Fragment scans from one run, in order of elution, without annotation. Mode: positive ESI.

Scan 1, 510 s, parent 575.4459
55.0478 7%
57.0667 10%
65.0345 8%
67.0513 56%
69.0648 17%
71.0822 21%
77.0374 7%
79.0508 35%
80.0471 5%
81.0663 100%
83.0828 16%
85.0978 17%
91.0529 15%
93.0670 25%
95.0831 87%
96.0852 9%
97.0986 10%
105.0678 10%
107.0843 25%
109.1008 28%
110.1053 6%
119.0832 7%
121.0987 10%
123.1153 16%
127.0370 5%
133.1009 9%
135.1148 7%
149.1302 6%

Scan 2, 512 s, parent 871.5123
533.2538 39%
534.2559 10%
592.2659 28%
593.2721 100%
594.2792 27%
595.2821 3%

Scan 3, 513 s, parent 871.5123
533.2538 38%
534.2559 10%
592.2659 27%
593.2721 100%
594.2792 26%
595.2771 3%

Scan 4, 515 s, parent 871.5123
533.2538 34%
534.2559 9%
592.2659 26%
593.2721 100%
594.2792 26%
595.2771 3%

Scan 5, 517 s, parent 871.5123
533.2538 37%
534.2559 9%
592.2659 27%
593.2721 100%
594.2792 25%
595.2821 3%

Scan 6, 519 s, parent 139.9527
57.9308 100%
58.9285 2%
59.9269 86%
60.9256 2%
61.9278 4%
62.9593 5%
64.9653 11%
67.9303 6%
68.9339 3%
77.9361 5%
80.9705 13%
83.9241 22%
84.9280 6%
85.9359 2%
94.0386 4%
98.9581 14%
100.9545 12%
102.0511 3%
113.0422 5%
115.0479 7%

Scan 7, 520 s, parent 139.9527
57.9308 100%
59.9253 56%
60.9256 3%
61.9230 11%
62.9576 5%
65.0345 4%
65.9618 3%
67.9337 2%
68.9407 4%
72.9346 3%
77.0356 3%
80.9705 7%
83.9260 4%
84.9374 4%
86.0118 3%
87.0165 3%
89.0378 5%
98.9561 18%
100.9565 7%
111.0175 6%
115.0545 9%
128.0606 2%
132.0338 4%

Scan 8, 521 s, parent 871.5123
533.2538 35%
534.2559 9%
592.2709 26%
593.2771 100%
594.2792 26%
595.2771 3%

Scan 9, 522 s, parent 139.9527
57.9308 100%
59.9253 71%
60.9256 6%
61.9246 14%
63.0129 7%
65.0362 7%
67.9320 11%
74.0096 6%
75.0163 2%
75.9406 3%
80.9705 5%
83.9260 9%
87.0184 3%
89.0320 3%
97.8945 2%
98.9602 11%
99.9702 3%
100.9504 11%
102.0469 2%
111.0175 10%
115.0479 21%

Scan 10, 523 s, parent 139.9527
55.9394 2%
57.9308 100%
58.9395 4%
59.9269 76%
60.9272 3%
61.9262 8%
66.0432 2%
67.9320 5%
68.9322 8%
70.9340 2%
77.0374 4%
78.0463 3%
80.9705 3%
83.9223 4%
88.0310 4%
89.0359 2%
91.0510 3%
92.9367 2%
98.0100 2%
98.9622 15%
100.9586 6%
110.0152 2%
111.0218 5%
111.9961 3%
115.0523 7%
115.9780 3%
128.0653 4%
132.0338 3%

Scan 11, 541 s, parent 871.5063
533.2491 30%
534.2606 10%
592.2659 25%
593.2721 100%
594.2792 27%
595.2671 4%

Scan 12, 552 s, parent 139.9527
57.9308 100%
58.9270 4%
59.9253 83%
60.9256 3%
61.9246 10%
63.0194 4%
65.0329 4%
65.9385 2%
66.9474 5%
67.9286 5%
68.9407 3%
74.0114 3%
75.0163 2%
75.9370 7%
80.9668 3%
83.9316 6%
84.9374 5%
89.0416 5%
97.8945 4%
98.9622 18%
99.9640 3%
100.9524 27%
111.0175 8%
112.0178 6%
113.0400 3%
115.0523 5%
127.0486 3%
128.0583 3%

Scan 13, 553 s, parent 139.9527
56.9616 3%
57.9308 100%
58.9301 6%
59.9269 64%
60.9288 5%
61.9246 7%
62.9625 3%
65.0362 3%
67.9286 4%
68.9373 4%
74.0096 5%
75.0181 3%
77.0266 3%
80.9723 7%
83.9204 8%
84.9317 4%
89.0378 8%
91.0510 3%
98.0565 3%
98.9602 30%
99.9661 4%
100.9524 17%
102.0531 10%
111.0175 3%
112.0156 3%
113.0400 6%
115.0523 10%
126.0497 3%

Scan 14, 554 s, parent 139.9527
57.9308 100%
58.9254 4%
59.9269 68%
61.9246 5%
62.9625 4%
65.0345 3%
66.0382 3%
67.9303 9%
71.0460 2%
77.0338 2%
78.0427 3%
80.9668 9%
83.9279 8%
84.9393 10%
86.0099 2%
89.0378 7%
97.8945 4%
98.9602 16%
100.9545 9%
102.0407 3%
102.9479 9%
111.0218 12%
112.0243 4%
113.0400 3%
114.0166 3%
115.0545 7%
117.0513 7%
138.0389 3%

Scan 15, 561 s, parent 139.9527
53.9603 2%
55.9410 2%
57.9308 100%
59.9237 85%
60.9304 2%
61.9246 6%
62.9658 14%
66.0465 3%
67.9337 3%
68.9900 3%
77.9379 4%
80.9723 5%
83.9260 7%
84.9242 3%
87.0242 3%
89.0359 3%
97.9998 3%
98.9622 23%
99.9579 3%
100.9565 9%
108.0456 3%
113.0357 4%
115.0632 3%
126.0520 11%
128.0629 5%
135.0316 3%

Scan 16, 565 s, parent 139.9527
57.9292 100%
59.9269 61%
60.9256 14%
61.9262 8%
62.9593 7%
67.9286 3%
68.0484 3%
68.9917 5%
76.0297 5%
77.0410 4%
80.9723 9%
83.9241 7%
94.0426 3%
97.9472 3%
98.9622 16%
100.9524 10%
102.0449 11%
102.9500 3%
112.0113 5%
128.0629 6%

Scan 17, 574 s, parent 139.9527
57.9308 100%
59.9253 77%
60.9256 6%
61.9246 13%
62.9593 7%
65.0312 20%
67.9286 5%
68.0400 6%
68.9373 3%
73.9269 4%
80.9760 8%
83.9316 21%
84.9412 3%
86.0118 3%
91.0490 6%
94.0505 3%
96.0832 10%
97.8925 3%
98.9602 14%
100.9545 7%
103.0476 3%
104.0427 4%
110.9851 4%
112.0070 3%
114.0494 3%
115.0523 8%
126.0451 3%
127.0601 10%

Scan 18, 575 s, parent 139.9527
57.9308 100%
59.0071 4%
59.9237 90%
60.9272 9%
61.9246 10%
65.0345 3%
66.0382 6%
67.9286 4%
68.9356 3%
80.9723 10%
83.9091 10%
84.9204 5%
89.0339 7%
91.0276 5%
94.0624 3%
98.0971 3%
98.9622 21%
99.8904 5%
100.9586 9%
102.9542 9%
112.0113 5%
114.0406 3%
115.0545 11%
116.0662 3%
127.0601 3%
128.0606 3%

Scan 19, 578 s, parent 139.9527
57.9308 100%
58.9333 4%
59.9253 98%
60.9304 4%
61.9246 25%
63.0242 5%
65.0345 3%
67.9303 6%
68.9917 3%
78.0427 3%
80.9742 4%
83.9279 5%
84.9336 3%
86.9383 2%
89.0397 5%
91.0490 5%
98.9622 23%
99.9579 5%
100.9524 13%
102.9521 3%
112.0156 4%
113.0117 5%
114.0144 2%
115.0567 9%
116.9672 5%
126.0543 3%
129.0418 3%

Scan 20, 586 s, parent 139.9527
57.9308 100%
58.9395 2%
59.9269 90%
60.9256 4%
61.9246 12%
62.9576 4%
65.0362 6%
67.0395 3%
68.9356 2%
73.0063 2%
80.9723 2%
83.9279 6%
85.9245 4%
89.0359 5%
90.0425 3%
91.0139 3%
98.9581 16%
100.9565 21%
102.9542 3%
110.0131 3%
111.0175 5%
112.0135 2%
115.0545 5%
128.0606 3%

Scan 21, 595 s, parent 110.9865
55.9302 4%
56.9292 3%
57.9292 100%
58.9254 12%
59.9269 79%
60.9272 11%
61.9246 16%
63.0177 5%
64.9191 9%
65.0378 3%
69.0002 4%
72.9329 12%
74.9330 11%
75.9316 4%
76.9315 5%
78.9308 3%
81.9344 33%
82.9356 4%
83.9316 41%
84.9336 24%
85.9321 12%
87.9350 4%
89.9261 7%
95.0791 11%
97.9472 6%
98.9622 33%
100.9586 26%
101.9601 4%

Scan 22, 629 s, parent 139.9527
57.9308 89%
58.9380 3%
59.9269 100%
60.9288 7%
61.9262 8%
62.9593 3%
77.0374 3%
78.0463 4%
80.9742 3%
83.9279 6%
85.9966 3%
91.0510 3%
94.0227 3%
98.0768 2%
98.9581 43%
99.9579 2%
100.9565 15%
102.0366 6%
111.0153 4%
111.9788 3%
115.0567 7%
132.0268 3%

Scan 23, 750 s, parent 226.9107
65.0246 14%
67.0379 14%
69.0682 56%
77.0356 17%
90.9749 22%
92.0415 33%
93.0531 81%
98.9622 22%
100.0704 15%
103.0518 15%
106.0642 100%
106.9023 28%
115.0523 15%
126.0038 16%
132.0714 13%
139.0697 69%
140.0243 12%
143.0742 12%
150.0460 28%
158.0801 15%
160.0851 13%
168.0459 29%
169.1057 13%
172.1121 31%
185.0697 16%
186.0535 17%
197.0819 95%
201.0973 13%

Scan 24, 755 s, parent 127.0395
68.0214 100%
69.0172 6%
71.9404 3%
72.9346 3%
77.0320 3%
80.9392 7%
81.9325 12%
85.0487 11%
98.9581 2%
111.0196 3%

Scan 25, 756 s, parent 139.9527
57.9308 98%
59.9269 100%
61.9246 18%
66.0316 5%
67.9320 13%
80.9723 2%
81.9381 3%
83.9260 10%
84.9355 5%
89.0378 5%
93.0314 2%
98.9622 24%
100.9565 11%
111.0196 5%
112.0135 2%
113.0378 3%
115.0545 8%
132.0291 2%
133.0349 3%

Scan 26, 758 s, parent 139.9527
57.9308 100%
59.9269 80%
61.9246 5%
67.9253 4%
83.9279 3%
98.9602 12%
100.9524 6%

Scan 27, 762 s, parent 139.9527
56.9601 4%
57.9308 100%
59.9269 73%
60.9272 3%
61.9246 4%
98.9602 11%
100.9545 4%

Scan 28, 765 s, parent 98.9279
56.9570 71%
58.9584 5%
60.9544 8%
62.9576 4%
65.9618 100%
80.9668 5%
94.9275 33%

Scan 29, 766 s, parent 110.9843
55.9302 8%
57.9308 76%
59.9253 46%
61.9214 10%
63.9240 54%
65.9202 18%
72.9364 12%
74.9312 6%
75.9334 6%
76.9315 4%
80.9282 24%
81.9362 31%
82.9263 8%
83.9335 15%
84.9299 11%
85.9321 10%
87.9274 3%
89.9300 100%
91.0080 7%
91.9257 25%
92.0395 4%
97.9532 6%
98.9602 36%
100.9545 19%
101.9581 6%
103.9468 5%
104.9567 5%
105.9420 4%

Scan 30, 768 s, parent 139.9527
56.9616 19%
57.9308 100%
59.9269 41%
60.9831 10%
61.9214 4%
67.9303 3%
83.9279 4%
84.9280 2%
98.9622 4%
100.9565 3%

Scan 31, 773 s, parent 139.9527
56.9601 17%
57.9308 100%
59.9253 47%
60.9815 96%
61.9246 3%
65.9601 6%
67.9337 5%
68.9373 2%
83.9298 6%
98.9602 6%
100.9545 5%

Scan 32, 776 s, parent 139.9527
56.9601 15%
57.9308 59%
58.9584 3%
59.9269 34%
60.9831 100%
61.9230 2%
67.9320 5%
83.9279 4%
98.9622 5%
100.9565 3%

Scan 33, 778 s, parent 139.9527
56.9601 11%
57.9292 41%
59.9253 28%
60.9815 100%
67.9303 3%
83.9298 3%

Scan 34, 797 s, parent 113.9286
55.9302 22%
56.9308 2%
62.9268 3%
63.9240 5%
65.9219 4%
66.9240 3%
67.9236 12%
71.9369 4%
72.9346 100%
74.9330 4%
82.9207 2%
87.9254 2%
89.9300 13%
91.9257 6%
93.0117 2%
93.9255 3%

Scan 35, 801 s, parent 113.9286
51.0183 3%
55.9318 27%
57.9324 3%
63.9256 5%
65.0411 3%
65.9252 5%
66.9240 2%
67.9219 4%
71.9265 3%
72.9346 100%
73.9340 9%
89.0320 2%
89.9300 5%
91.0490 2%
91.9218 10%
93.9255 16%
97.9775 3%
102.9500 3%

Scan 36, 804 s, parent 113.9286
55.9302 23%
56.9616 2%
57.9308 3%
62.0083 2%
63.9272 2%
65.9136 13%
71.9195 3%
72.9329 100%
73.9357 8%
89.9358 16%
91.9257 4%

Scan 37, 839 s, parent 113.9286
55.9318 12%
56.9308 3%
65.0345 3%
71.9230 2%
72.9329 100%
73.9340 8%
74.9348 10%
76.9333 2%
82.0122 2%
89.0378 2%
89.9300 6%
91.9296 4%
102.9521 4%

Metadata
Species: Tasmannia piperita
Acquired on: Xevo G2 XS Tof
Preparation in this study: Plant extract analysed by UPLC-QTOF (Xevo G2 XS) in data-dependent acquisition mode.
Sample: material: plant extract
Data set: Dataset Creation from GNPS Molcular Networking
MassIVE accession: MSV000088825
